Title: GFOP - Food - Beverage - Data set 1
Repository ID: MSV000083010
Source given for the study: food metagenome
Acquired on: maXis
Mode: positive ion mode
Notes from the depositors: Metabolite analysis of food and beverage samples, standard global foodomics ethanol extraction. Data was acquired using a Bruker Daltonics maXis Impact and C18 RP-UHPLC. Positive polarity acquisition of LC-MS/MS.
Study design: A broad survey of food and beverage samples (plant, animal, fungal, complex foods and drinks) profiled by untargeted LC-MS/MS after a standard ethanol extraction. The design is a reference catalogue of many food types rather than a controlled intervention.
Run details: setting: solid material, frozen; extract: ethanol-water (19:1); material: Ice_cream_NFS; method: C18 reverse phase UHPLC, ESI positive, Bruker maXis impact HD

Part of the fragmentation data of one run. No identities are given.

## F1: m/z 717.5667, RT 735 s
  253.1431[3]
  321.2373[4]
  335.2565[8]
  336.2605[4]
  383.3201[4]
  627.5046[3]
  629.5074[5]
  630.5195[3]
  715.5508[20]
  717.5648[100]

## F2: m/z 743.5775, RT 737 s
  335.2565[9]
  461.3275[6]
  593.5076[5]
  604.4966[5]
  605.4808[15]
  606.4906[6]
  617.4358[17]
  655.5297[6]
  741.5547[16]
  743.5790[100]

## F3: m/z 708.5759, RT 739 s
  295.2260[2]
  323.2553[5]
  383.3156[4]
  409.3311[3]
  449.3227[5]
  617.5126[5]
  618.5178[2]
  705.5639[100]
  706.5668[53]
  708.5756[2]

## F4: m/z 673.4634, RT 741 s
  355.2845[9]
  411.3492[6]
  439.3755[7]
  605.4745[100]
  606.4799[44]
  607.4736[5]

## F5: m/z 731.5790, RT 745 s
  319.2245[7]
  321.2424[6]
  323.2536[4]
  411.3476[4]
  437.3684[2]
  447.3088[3]
  449.3243[3]
  643.5288[4]
  729.5654[60]
  731.5802[100]

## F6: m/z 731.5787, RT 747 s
  319.2229[9]
  321.2415[5]
  323.2567[4]
  409.3339[4]
  411.3479[3]
  445.2908[3]
  449.3236[5]
  643.5256[5]
  729.5651[54]
  731.5789[100]

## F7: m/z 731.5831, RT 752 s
  319.2201[8]
  320.2307[5]
  321.2439[7]
  411.3423[6]
  643.5203[5]
  729.5625[51]
  731.5837[100]

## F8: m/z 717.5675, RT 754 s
  321.2385[6]
  335.2589[12]
  397.3329[6]
  461.3256[6]
  607.5355[5]
  629.5174[11]
  715.5480[8]
  717.5652[100]

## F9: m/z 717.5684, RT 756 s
  321.2364[7]
  335.2573[15]
  461.3239[10]
  629.5101[10]
  715.5503[5]
  717.5663[100]

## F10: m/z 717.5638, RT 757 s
  321.2368[12]
  335.2539[9]
  397.3345[5]
  461.3187[5]
  629.5195[9]
  630.5148[5]
  631.5154[5]
  717.5645[100]

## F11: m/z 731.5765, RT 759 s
  319.2247[5]
  321.2408[11]
  411.3478[5]
  447.3103[12]
  448.3085[3]
  475.3269[3]
  643.5139[4]
  643.5557[3]
  729.5645[68]
  731.5786[100]

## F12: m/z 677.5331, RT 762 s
  155.0690[5]
  327.2558[9]
  355.2874[5]
  421.2904[6]
  523.4767[13]
  524.4792[8]
  545.4572[11]
  573.4875[5]
  675.5120[15]
  677.5319[100]
